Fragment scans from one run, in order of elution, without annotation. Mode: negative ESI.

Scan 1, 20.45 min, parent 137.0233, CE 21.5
mz[93.0330]=812 / mz[108.0202]=207 / mz[137.0236]=1000

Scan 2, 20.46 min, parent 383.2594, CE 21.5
mz[163.1126]=17 / mz[383.2594]=1000

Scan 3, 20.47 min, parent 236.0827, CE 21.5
mz[91.9301]=319 / mz[103.9190]=167 / mz[135.9926]=108 / mz[162.8922]=84 / mz[174.0093]=267 / mz[176.0245]=722 / mz[178.0400]=1000 / mz[203.9402]=228
mz[204.9397]=245 / mz[236.0831]=278

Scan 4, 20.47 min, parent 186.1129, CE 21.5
mz[52.9306]=19 / mz[97.0637]=29 / mz[125.0959]=665 / mz[127.8886]=29 / mz[139.8884]=35 / mz[141.9041]=52 / mz[142.8969]=180 / mz[158.8920]=223
mz[186.1127]=1000

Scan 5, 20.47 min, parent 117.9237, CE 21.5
mz[99.9244]=590 / mz[100.9245]=84 / mz[101.9227]=29 / mz[101.9285]=7 / mz[117.9272]=1000

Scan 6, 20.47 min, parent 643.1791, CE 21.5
mz[100.9320]=193 / mz[115.9193]=492 / mz[158.9742]=1000 / mz[255.0378]=46 / mz[360.9539]=47 / mz[622.6115]=56

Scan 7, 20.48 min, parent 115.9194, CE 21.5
mz[69.5935]=41 / mz[99.9244]=116 / mz[115.9194]=1000

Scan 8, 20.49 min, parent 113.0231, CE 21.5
mz[59.0487]=15 / mz[68.9942]=1000 / mz[69.0530]=43

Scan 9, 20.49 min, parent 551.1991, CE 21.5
mz[68.9942]=92 / mz[71.0160]=67 / mz[112.9842]=1000 / mz[156.9617]=15 / mz[260.0353]=13 / mz[262.7558]=12

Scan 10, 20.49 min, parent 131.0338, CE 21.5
mz[53.0031]=63 / mz[85.0643]=151 / mz[87.0435]=437 / mz[98.9377]=81 / mz[99.9243]=249 / mz[113.9249]=1000 / mz[131.0338]=181

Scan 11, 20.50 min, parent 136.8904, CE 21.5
mz[66.9247]=22 / mz[71.0308]=53 / mz[71.0350]=74 / mz[93.0331]=201 / mz[102.0333]=25 / mz[136.8906]=1000

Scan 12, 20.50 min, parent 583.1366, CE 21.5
mz[100.9321]=564 / mz[115.9194]=995 / mz[144.9223]=1000 / mz[310.0802]=146 / mz[359.3909]=149

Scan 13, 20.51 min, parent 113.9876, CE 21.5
mz[57.0332]=27 / mz[59.0487]=44 / mz[68.9943]=1000 / mz[69.9976]=804 / mz[70.0279]=17 / mz[80.0152]=17 / mz[97.9299]=210 / mz[113.9877]=172

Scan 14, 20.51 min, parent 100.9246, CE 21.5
mz[99.9244]=352 / mz[100.9012]=5 / mz[100.9246]=346 / mz[100.9322]=1000 / mz[100.9665]=7

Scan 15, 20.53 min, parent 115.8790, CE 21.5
mz[99.9243]=1000 / mz[115.8766]=44

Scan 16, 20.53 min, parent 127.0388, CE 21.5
mz[52.9997]=341 / mz[83.0488]=989 / mz[127.0389]=1000

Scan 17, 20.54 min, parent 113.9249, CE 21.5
mz[57.0329]=13 / mz[58.9129]=11 / mz[59.0486]=15 / mz[60.9274]=10 / mz[68.9943]=625 / mz[69.9976]=573 / mz[97.9299]=120 / mz[107.9966]=10
mz[113.9249]=1000

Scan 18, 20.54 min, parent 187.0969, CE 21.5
mz[99.9242]=18 / mz[125.0959]=449 / mz[126.0990]=21 / mz[142.8971]=88 / mz[143.1067]=13 / mz[143.8981]=118 / mz[158.8922]=133 / mz[159.8929]=196
mz[169.0854]=27 / mz[187.0969]=1000

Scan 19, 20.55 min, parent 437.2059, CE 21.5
mz[68.9942]=94 / mz[68.9977]=524 / mz[75.0823]=17 / mz[112.9843]=1000 / mz[207.0518]=17 / mz[366.9934]=19

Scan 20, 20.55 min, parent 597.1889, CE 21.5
mz[63.9270]=21 / mz[100.9322]=194 / mz[112.9843]=156 / mz[115.9193]=462 / mz[158.9745]=1000 / mz[159.0330]=23 / mz[225.1794]=24

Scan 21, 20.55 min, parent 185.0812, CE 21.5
mz[114.9735]=43 / mz[125.0960]=197 / mz[139.8879]=55 / mz[140.8988]=529 / mz[141.0909]=516 / mz[141.9038]=49 / mz[142.8738]=38 / mz[156.8939]=1000
mz[165.1169]=51 / mz[185.0812]=382

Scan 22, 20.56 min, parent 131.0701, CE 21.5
mz[51.9656]=46 / mz[75.0195]=51 / mz[85.0644]=152 / mz[87.0437]=477 / mz[99.9243]=433 / mz[113.0230]=79 / mz[113.9250]=1000 / mz[126.1199]=63
mz[131.0702]=350

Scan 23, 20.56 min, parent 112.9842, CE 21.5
mz[59.0487]=14 / mz[68.9943]=1000 / mz[112.9843]=96

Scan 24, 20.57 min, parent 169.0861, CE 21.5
mz[56.9852]=28 / mz[71.0487]=86 / mz[97.0640]=63 / mz[123.0805]=42 / mz[125.0598]=63 / mz[125.0959]=1000 / mz[141.0307]=31 / mz[169.0863]=402

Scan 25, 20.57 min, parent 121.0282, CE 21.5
mz[94.0281]=42 / mz[121.0282]=1000

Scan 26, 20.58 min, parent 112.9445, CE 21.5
mz[59.0488]=16 / mz[68.9942]=1000

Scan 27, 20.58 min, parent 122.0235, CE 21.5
mz[94.0284]=382 / mz[95.0122]=62 / mz[101.9228]=64 / mz[112.9348]=70 / mz[122.0237]=1000

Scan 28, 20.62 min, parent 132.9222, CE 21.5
mz[100.9322]=82 / mz[115.9194]=1000 / mz[116.9199]=42 / mz[116.9272]=12 / mz[132.9221]=191

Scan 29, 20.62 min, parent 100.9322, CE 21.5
mz[99.9243]=315 / mz[100.8974]=7 / mz[100.9030]=6 / mz[100.9246]=300 / mz[100.9322]=1000 / mz[100.9635]=6 / mz[101.0226]=5

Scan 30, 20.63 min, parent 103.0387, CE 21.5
mz[57.0331]=1000 / mz[59.0486]=177 / mz[99.9240]=131 / mz[100.9245]=196 / mz[103.0386]=201

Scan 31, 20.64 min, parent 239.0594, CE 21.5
mz[137.9657]=31 / mz[154.0636]=35 / mz[164.8946]=61 / mz[195.1381]=326 / mz[206.9430]=88 / mz[223.0078]=64 / mz[223.0281]=1000

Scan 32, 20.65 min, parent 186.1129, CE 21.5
mz[80.0398]=21 / mz[116.9268]=24 / mz[125.0959]=617 / mz[132.0821]=19 / mz[139.8882]=19 / mz[141.9035]=30 / mz[142.8971]=144 / mz[144.1549]=23
mz[158.8923]=216 / mz[186.1127]=1000

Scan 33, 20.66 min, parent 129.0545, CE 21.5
mz[85.0279]=961 / mz[99.9240]=1000 / mz[129.0545]=363

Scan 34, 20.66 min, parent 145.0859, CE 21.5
mz[83.0488]=31 / mz[99.0802]=19 / mz[99.9243]=44 / mz[100.9322]=645 / mz[101.0594]=41 / mz[101.9324]=67 / mz[115.9194]=1000 / mz[116.9194]=116
mz[116.9274]=38 / mz[145.0862]=36

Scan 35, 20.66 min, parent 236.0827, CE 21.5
mz[91.9299]=242 / mz[103.9186]=221 / mz[160.8844]=98 / mz[161.8942]=95 / mz[174.0083]=355 / mz[176.0245]=825 / mz[178.0399]=1000 / mz[203.9406]=153
mz[204.9395]=141 / mz[236.0832]=194

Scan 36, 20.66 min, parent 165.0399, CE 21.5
mz[53.9965]=52 / mz[70.0650]=476 / mz[70.0691]=70 / mz[121.0283]=286 / mz[121.0647]=76 / mz[149.0085]=1000 / mz[165.0401]=715

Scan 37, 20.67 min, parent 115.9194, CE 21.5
mz[69.5911]=44 / mz[99.9243]=124 / mz[115.9194]=1000

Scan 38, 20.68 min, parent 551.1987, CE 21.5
mz[51.9577]=14 / mz[51.9603]=15 / mz[68.9941]=100 / mz[71.0135]=32 / mz[71.0175]=39 / mz[112.9842]=1000 / mz[156.0546]=15 / mz[360.8041]=18
mz[427.0799]=16 / mz[549.2053]=16

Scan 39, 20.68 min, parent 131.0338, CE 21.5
mz[55.9558]=41 / mz[59.0124]=72 / mz[63.9429]=49 / mz[85.0644]=145 / mz[87.0437]=524 / mz[99.9245]=316 / mz[113.9249]=1000 / mz[131.0336]=169

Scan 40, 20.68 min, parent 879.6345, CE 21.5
mz[173.7939]=309 / mz[224.1484]=338 / mz[321.9016]=400 / mz[388.4252]=406 / mz[827.0110]=432 / mz[843.6767]=1000

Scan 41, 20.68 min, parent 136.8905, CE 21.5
mz[93.0332]=204 / mz[136.8906]=1000

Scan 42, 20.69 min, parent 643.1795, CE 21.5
mz[71.0333]=305 / mz[100.9322]=251 / mz[115.9194]=569 / mz[158.9745]=1000 / mz[174.9597]=58

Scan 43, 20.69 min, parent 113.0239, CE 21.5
mz[59.0487]=12 / mz[68.9943]=1000

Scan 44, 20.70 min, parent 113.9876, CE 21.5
mz[57.0330]=19 / mz[59.0486]=39 / mz[64.0823]=15 / mz[67.0887]=15 / mz[68.9943]=1000 / mz[69.9976]=875 / mz[97.0044]=19 / mz[97.9299]=207
mz[113.9878]=211

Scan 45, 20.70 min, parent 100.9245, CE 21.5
mz[99.9243]=345 / mz[100.8984]=6 / mz[100.9246]=343 / mz[100.9322]=1000 / mz[100.9619]=6

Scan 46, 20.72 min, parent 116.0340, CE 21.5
mz[99.9244]=1000 / mz[100.9248]=48

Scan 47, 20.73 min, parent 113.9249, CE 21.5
mz[59.0487]=17 / mz[68.9943]=755 / mz[69.9976]=647 / mz[97.9297]=104 / mz[113.9249]=1000

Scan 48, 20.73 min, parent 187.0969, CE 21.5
mz[99.9247]=18 / mz[115.9195]=22 / mz[125.0958]=442 / mz[126.0992]=28 / mz[142.8971]=95 / mz[143.8979]=112 / mz[158.8921]=181 / mz[159.8927]=185
mz[169.0859]=20 / mz[187.0968]=1000

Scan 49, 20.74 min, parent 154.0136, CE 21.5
mz[73.0082]=314 / mz[140.1785]=298 / mz[154.0132]=1000

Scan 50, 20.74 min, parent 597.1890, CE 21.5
mz[80.1151]=32 / mz[100.9320]=134 / mz[112.9841]=103 / mz[115.9194]=449 / mz[154.0356]=31 / mz[158.9745]=1000 / mz[219.9669]=38

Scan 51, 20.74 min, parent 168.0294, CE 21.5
mz[91.9134]=168 / mz[125.0960]=1000 / mz[153.0055]=197 / mz[168.0292]=477

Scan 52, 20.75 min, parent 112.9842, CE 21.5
mz[59.0487]=16 / mz[68.9943]=1000 / mz[70.8155]=11 / mz[112.9842]=93

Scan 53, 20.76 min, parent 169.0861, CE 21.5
mz[71.0485]=94 / mz[83.0490]=27 / mz[97.0643]=92 / mz[108.9266]=28 / mz[123.0799]=50 / mz[125.0596]=51 / mz[125.0958]=1000 / mz[126.0995]=34
mz[154.0043]=30 / mz[169.0861]=463

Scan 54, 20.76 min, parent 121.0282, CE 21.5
mz[94.0285]=52 / mz[121.0282]=1000

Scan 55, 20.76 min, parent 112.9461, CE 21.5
mz[59.0487]=16 / mz[68.9943]=1000

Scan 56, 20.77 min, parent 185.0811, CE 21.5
mz[123.0797]=76 / mz[125.0959]=153 / mz[138.8890]=46 / mz[140.8988]=587 / mz[141.0910]=468 / mz[156.8939]=1000 / mz[185.0813]=362

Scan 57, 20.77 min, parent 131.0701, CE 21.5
mz[64.9989]=50 / mz[85.0644]=158 / mz[87.0436]=375 / mz[98.9375]=70 / mz[99.9244]=471 / mz[113.9249]=1000 / mz[131.0700]=335

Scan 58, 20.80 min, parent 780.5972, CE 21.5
mz[68.0868]=12 / mz[68.9942]=130 / mz[92.0668]=12 / mz[112.9843]=1000 / mz[179.1590]=12 / mz[182.8279]=11 / mz[217.8526]=14 / mz[369.1604]=14
mz[411.0705]=13

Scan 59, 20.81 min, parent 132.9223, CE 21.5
mz[100.9321]=79 / mz[115.9194]=1000 / mz[116.9197]=45 / mz[132.9222]=203

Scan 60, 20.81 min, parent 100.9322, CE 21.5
mz[99.9244]=343 / mz[100.9019]=6 / mz[100.9246]=327 / mz[100.9322]=1000 / mz[100.9668]=8 / mz[101.0235]=5

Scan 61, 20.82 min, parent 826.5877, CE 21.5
mz[88.0989]=24 / mz[100.9322]=175 / mz[115.9194]=425 / mz[158.9745]=1000 / mz[233.1078]=25 / mz[267.2809]=26 / mz[279.2323]=48 / mz[455.7792]=25
mz[549.7130]=26

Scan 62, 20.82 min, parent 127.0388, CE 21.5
mz[58.1214]=133 / mz[70.4427]=1000 / mz[70.4471]=271 / mz[83.0488]=302 / mz[104.3430]=140

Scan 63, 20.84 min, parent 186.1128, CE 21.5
mz[71.0866]=84 / mz[125.0959]=651 / mz[127.8885]=33 / mz[138.9042]=24 / mz[139.8886]=56 / mz[141.9032]=29 / mz[142.8968]=179 / mz[158.8922]=249
mz[163.1278]=24 / mz[186.1127]=1000

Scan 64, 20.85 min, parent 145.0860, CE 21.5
mz[83.0488]=49 / mz[99.0799]=17 / mz[99.9244]=41 / mz[100.9322]=500 / mz[101.0594]=37 / mz[101.9322]=61 / mz[115.9194]=1000 / mz[116.9195]=116
mz[116.9273]=58 / mz[145.0857]=29

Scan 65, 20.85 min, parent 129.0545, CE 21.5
mz[61.0299]=239 / mz[85.0280]=1000 / mz[95.0672]=232 / mz[99.9243]=643 / mz[129.0548]=346

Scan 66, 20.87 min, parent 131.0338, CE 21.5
mz[59.0121]=40 / mz[68.9569]=1000 / mz[83.0274]=29 / mz[85.0644]=107 / mz[87.0437]=227 / mz[93.0490]=31 / mz[99.9244]=128 / mz[113.9249]=451
mz[131.0337]=116

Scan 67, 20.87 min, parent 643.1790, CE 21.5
mz[62.0002]=34 / mz[70.0634]=56 / mz[70.0667]=397 / mz[100.9322]=172 / mz[115.9194]=450 / mz[118.0628]=39 / mz[158.9743]=1000

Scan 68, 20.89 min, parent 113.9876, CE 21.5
mz[57.0331]=28 / mz[59.0486]=26 / mz[68.9943]=1000 / mz[69.9976]=747 / mz[73.0829]=12 / mz[89.0938]=17 / mz[97.9299]=124 / mz[113.9877]=166

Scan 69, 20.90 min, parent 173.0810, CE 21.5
mz[59.0123]=77 / mz[99.9244]=97 / mz[104.9250]=25 / mz[111.0802]=493 / mz[115.9194]=93 / mz[116.9273]=112 / mz[127.1117]=38 / mz[129.0909]=57
mz[129.8779]=116 / mz[173.0809]=1000

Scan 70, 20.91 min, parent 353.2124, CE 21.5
mz[61.9802]=27 / mz[265.0714]=35 / mz[271.2233]=28 / mz[333.9884]=28 / mz[345.2338]=32 / mz[353.2124]=1000

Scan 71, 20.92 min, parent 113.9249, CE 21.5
mz[59.0487]=43 / mz[68.9943]=1000 / mz[69.9976]=917 / mz[75.9293]=14 / mz[91.9173]=14 / mz[97.9298]=113 / mz[113.9249]=858

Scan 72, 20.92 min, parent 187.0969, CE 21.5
mz[99.9244]=33 / mz[115.9195]=36 / mz[125.0595]=23 / mz[125.0959]=495 / mz[126.0990]=24 / mz[142.8970]=110 / mz[143.8979]=141 / mz[158.8919]=149
mz[159.8927]=197 / mz[187.0969]=1000

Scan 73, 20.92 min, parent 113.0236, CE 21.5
mz[59.0488]=12 / mz[68.9943]=1000

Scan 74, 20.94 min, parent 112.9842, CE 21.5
mz[59.0488]=13 / mz[68.9943]=1000 / mz[112.9843]=97

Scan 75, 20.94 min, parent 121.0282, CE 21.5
mz[53.5443]=20 / mz[55.3431]=20 / mz[70.6089]=136 / mz[72.6262]=20 / mz[89.2098]=22 / mz[94.0284]=33 / mz[94.7254]=19 / mz[100.5464]=23
mz[100.5536]=22 / mz[121.0282]=1000

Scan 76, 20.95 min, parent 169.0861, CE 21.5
mz[71.0486]=70 / mz[97.0644]=70 / mz[125.0593]=102 / mz[125.0959]=1000 / mz[169.0860]=436

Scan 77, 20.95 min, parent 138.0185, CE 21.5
mz[70.9290]=81 / mz[108.0203]=110 / mz[138.0184]=1000

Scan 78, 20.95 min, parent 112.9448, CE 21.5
mz[59.0487]=15 / mz[68.9942]=1000

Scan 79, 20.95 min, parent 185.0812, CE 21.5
mz[70.0740]=486 / mz[97.0645]=82 / mz[123.0804]=74 / mz[125.0958]=219 / mz[127.8878]=61 / mz[138.8893]=63 / mz[140.8986]=533 / mz[141.0910]=614
mz[156.8938]=1000 / mz[185.0814]=465

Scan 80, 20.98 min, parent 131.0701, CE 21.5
mz[85.0645]=173 / mz[87.0437]=558 / mz[99.9246]=444 / mz[113.0233]=87 / mz[113.9250]=1000 / mz[131.0699]=429

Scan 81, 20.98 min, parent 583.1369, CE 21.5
mz[69.0063]=175 / mz[100.9322]=279 / mz[115.9194]=676 / mz[144.9226]=1000 / mz[313.9421]=123 / mz[542.3141]=153

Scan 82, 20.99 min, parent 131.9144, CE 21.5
mz[70.2270]=118 / mz[75.1664]=13 / mz[86.7935]=15 / mz[99.9243]=73 / mz[100.9321]=58 / mz[115.9194]=1000

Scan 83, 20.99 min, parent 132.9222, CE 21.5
mz[100.9322]=63 / mz[115.9194]=1000 / mz[116.9197]=45 / mz[132.9222]=183

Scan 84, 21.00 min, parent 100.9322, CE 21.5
mz[83.9294]=6 / mz[100.9322]=1000

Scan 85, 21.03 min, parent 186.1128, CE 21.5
mz[94.9259]=19 / mz[105.0943]=19 / mz[125.0959]=619 / mz[141.9043]=44 / mz[142.0946]=24 / mz[142.8973]=169 / mz[143.0700]=20 / mz[158.8920]=193
mz[169.0862]=25 / mz[186.1126]=1000

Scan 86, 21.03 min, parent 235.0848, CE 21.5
mz[90.9321]=598 / mz[102.9320]=403 / mz[103.9186]=344 / mz[106.9271]=307 / mz[128.9840]=262 / mz[145.0156]=1000 / mz[146.9586]=604 / mz[159.8843]=185
mz[173.0110]=225 / mz[202.9393]=554

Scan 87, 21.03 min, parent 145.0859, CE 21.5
mz[83.0486]=53 / mz[99.0802]=20 / mz[99.9245]=50 / mz[100.9322]=505 / mz[101.0593]=60 / mz[101.9327]=52 / mz[115.9194]=1000 / mz[116.9195]=115
mz[116.9273]=29 / mz[145.0857]=40

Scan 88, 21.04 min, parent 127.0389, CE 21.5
mz[83.0488]=807 / mz[127.0386]=1000

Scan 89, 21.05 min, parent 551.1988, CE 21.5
mz[68.9942]=132 / mz[70.0659]=136 / mz[70.9187]=14 / mz[75.9138]=13 / mz[90.1131]=14 / mz[97.0820]=13 / mz[112.9842]=1000 / mz[156.9462]=15
mz[422.8495]=14 / mz[448.2424]=16

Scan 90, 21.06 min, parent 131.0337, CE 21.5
mz[85.0279]=81 / mz[85.0644]=240 / mz[87.0438]=504 / mz[99.9244]=271 / mz[110.9088]=68 / mz[113.0228]=82 / mz[113.9249]=1000 / mz[119.8737]=68
mz[131.0337]=188

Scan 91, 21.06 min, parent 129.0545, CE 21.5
mz[55.9176]=50 / mz[69.0846]=230 / mz[69.0888]=1000 / mz[79.8741]=49 / mz[85.0280]=198 / mz[99.9241]=171 / mz[101.0226]=75 / mz[129.0543]=95

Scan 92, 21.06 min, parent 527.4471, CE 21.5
mz[109.0686]=11 / mz[125.1582]=9 / mz[156.2030]=10 / mz[219.1332]=25 / mz[265.2713]=11 / mz[527.4470]=1000

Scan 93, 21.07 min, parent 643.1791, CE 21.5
mz[63.9478]=49 / mz[71.0162]=238 / mz[100.9321]=193 / mz[115.9195]=474 / mz[141.0669]=48 / mz[158.9745]=1000 / mz[184.8898]=45 / mz[377.8351]=48
mz[393.4768]=49 / mz[439.6753]=71

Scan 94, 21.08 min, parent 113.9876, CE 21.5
mz[57.0331]=25 / mz[59.0487]=41 / mz[68.9942]=1000 / mz[69.9976]=907 / mz[97.9299]=188 / mz[113.9876]=192

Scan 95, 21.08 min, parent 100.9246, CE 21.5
mz[99.9244]=356 / mz[100.8961]=5 / mz[100.9025]=8 / mz[100.9246]=361 / mz[100.9322]=1000 / mz[100.9655]=11 / mz[101.0230]=8

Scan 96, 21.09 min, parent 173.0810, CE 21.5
mz[59.0123]=83 / mz[99.9244]=102 / mz[111.0802]=618 / mz[115.9193]=113 / mz[116.9272]=97 / mz[127.1110]=43 / mz[129.0546]=34 / mz[129.0902]=49
mz[129.8782]=196 / mz[173.0811]=1000

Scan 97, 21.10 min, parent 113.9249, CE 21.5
mz[57.0329]=13 / mz[59.0486]=27 / mz[68.9943]=662 / mz[69.9976]=660 / mz[87.0711]=12 / mz[97.9299]=103 / mz[113.9249]=1000

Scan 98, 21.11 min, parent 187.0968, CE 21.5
mz[65.0747]=15 / mz[99.9244]=20 / mz[125.0959]=520 / mz[126.0994]=35 / mz[142.8970]=102 / mz[143.8978]=181 / mz[158.8920]=211 / mz[159.8927]=258
mz[169.0861]=25 / mz[187.0969]=1000

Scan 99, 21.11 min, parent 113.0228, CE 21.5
mz[59.0487]=13 / mz[68.9942]=1000

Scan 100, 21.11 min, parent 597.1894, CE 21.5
mz[74.9707]=23 / mz[100.9322]=205 / mz[112.9840]=146 / mz[115.9194]=496 / mz[158.9744]=1000 / mz[228.8467]=30 / mz[274.8360]=23 / mz[299.2091]=29
mz[325.8684]=28 / mz[408.9680]=24

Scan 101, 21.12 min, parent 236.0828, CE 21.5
mz[91.9300]=234 / mz[103.9187]=240 / mz[107.9249]=96 / mz[174.0085]=231 / mz[176.0244]=676 / mz[178.0402]=1000 / mz[203.9017]=86 / mz[203.9402]=248
mz[204.9384]=124 / mz[236.0840]=176

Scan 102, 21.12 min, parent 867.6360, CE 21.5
mz[218.0814]=814 / mz[362.0275]=917 / mz[710.6840]=1000 / mz[809.2645]=998

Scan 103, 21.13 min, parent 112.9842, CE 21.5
mz[59.0488]=15 / mz[68.9943]=1000 / mz[70.8177]=15 / mz[112.9842]=93

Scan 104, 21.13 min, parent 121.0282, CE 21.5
mz[70.8829]=84 / mz[70.8871]=47 / mz[94.0283]=30 / mz[121.0282]=1000

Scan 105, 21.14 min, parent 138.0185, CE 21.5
mz[81.9445]=22 / mz[83.0856]=21 / mz[108.0204]=117 / mz[111.0070]=25 / mz[138.0185]=1000

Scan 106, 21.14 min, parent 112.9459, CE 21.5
mz[59.0487]=15 / mz[68.9942]=1000

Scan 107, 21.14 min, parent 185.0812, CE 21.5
mz[116.0223]=38 / mz[123.0804]=55 / mz[125.0960]=141 / mz[139.8886]=54 / mz[140.8988]=653 / mz[141.0910]=556 / mz[142.0929]=37 / mz[156.8938]=1000
mz[157.0865]=38 / mz[185.0811]=420

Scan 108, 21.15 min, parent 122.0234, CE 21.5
mz[70.8877]=410 / mz[94.0284]=407 / mz[122.0233]=1000

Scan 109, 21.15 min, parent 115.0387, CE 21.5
mz[68.9943]=230 / mz[71.0123]=20 / mz[97.9298]=144 / mz[99.9243]=1000

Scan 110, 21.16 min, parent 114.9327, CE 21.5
mz[68.9943]=215 / mz[97.9298]=96 / mz[99.9244]=627 / mz[114.9328]=1000

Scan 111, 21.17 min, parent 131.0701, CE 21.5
mz[83.0395]=47 / mz[85.0284]=45 / mz[85.0644]=134 / mz[87.0437]=421 / mz[89.1098]=51 / mz[99.9243]=334 / mz[113.0233]=53 / mz[113.9249]=1000
mz[119.0196]=56 / mz[131.0700]=325

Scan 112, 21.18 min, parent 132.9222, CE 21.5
mz[100.9322]=80 / mz[115.9194]=1000 / mz[116.9197]=44 / mz[132.9223]=203

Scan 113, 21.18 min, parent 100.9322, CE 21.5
mz[99.9244]=299 / mz[100.9024]=7 / mz[100.9246]=316 / mz[100.9322]=1000 / mz[100.9654]=6

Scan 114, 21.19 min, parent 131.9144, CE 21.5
mz[99.9243]=69 / mz[100.9321]=57 / mz[115.9193]=1000

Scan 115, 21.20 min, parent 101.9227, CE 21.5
mz[57.0329]=38 / mz[70.8869]=193 / mz[99.9244]=1000 / mz[101.9227]=947

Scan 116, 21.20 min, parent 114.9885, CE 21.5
mz[68.9942]=205 / mz[89.9964]=12 / mz[97.9299]=124 / mz[99.9243]=1000

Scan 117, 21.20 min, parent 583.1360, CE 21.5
mz[85.9374]=91 / mz[98.9478]=114 / mz[100.9320]=235 / mz[105.9819]=95 / mz[115.9196]=734 / mz[144.9225]=1000 / mz[187.9257]=91 / mz[209.1160]=96
mz[342.7719]=121 / mz[550.4698]=134

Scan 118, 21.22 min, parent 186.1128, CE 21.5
mz[69.9020]=22 / mz[115.9193]=24 / mz[125.0958]=640 / mz[127.8877]=27 / mz[131.0774]=25 / mz[142.8966]=134 / mz[158.8921]=249 / mz[169.0852]=23
mz[186.1127]=1000

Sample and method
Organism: Solanum lycopersicum
MS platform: Thermo Q Exactive Plus Orbitrap
Run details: extract: isopropanol/chloroform/methanol lipid extraction; treatment: hypoxia (48 h waterlogging); method: C30 reversed phase, negative mode; material: roots; strain: Moneymaker
Project: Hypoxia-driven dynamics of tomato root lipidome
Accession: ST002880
